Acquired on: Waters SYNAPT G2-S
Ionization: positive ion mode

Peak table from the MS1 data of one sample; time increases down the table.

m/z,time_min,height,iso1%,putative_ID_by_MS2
467.187,2.34,4.0e3,-,
293.100,2.34,3.9e3,-,
345.107,2.34,3.8e3,-,
385.109,2.34,3.7e3,-,
159.078,2.34,3.6e3,-,
167.107,2.34,3.3e3,-,
302.196,2.42,1.2e5,15,
239.089,2.42,3.7e4,-,
350.087,2.42,1.9e4,-,
138.091,2.42,1.8e4,-,
427.192,2.42,1.3e4,-,
254.100,2.42,1.3e4,-,
425.177,2.42,1.3e4,20,
316.212,2.42,1.1e4,-,
162.055,2.42,1.1e4,-,
469.203,2.42,7.7e3,-,
325.126,2.42,4.9e3,-,
285.131,2.42,4.4e3,-,
311.147,2.42,4.0e3,-,
353.083,2.42,3.4e3,-,
367.135,2.49,2.2e4,-,
235.131,2.49,2.1e4,-,
269.136,2.49,9.9e3,-,
135.117,2.49,7.0e3,-,
191.106,2.49,6.4e3,-,
465.171,2.49,4.9e3,-,
479.151,2.49,3.8e3,-,
369.152,2.54,3.0e5,-,C16H26NaO8+
225.110,2.54,2.5e5,-,
135.044,2.54,9.8e4,-,
237.073,2.54,3.7e4,-,
443.190,2.54,1.1e4,-,
193.121,2.54,1.1e4,-,
146.060,2.54,9.2e3,-,
149.096,2.54,8.2e3,-,
107.049,2.54,7.4e3,-,
107.086,2.54,6.0e3,-,
309.131,2.54,5.7e3,21,
249.111,2.54,4.4e3,-,
263.089,2.54,4.0e3,-,
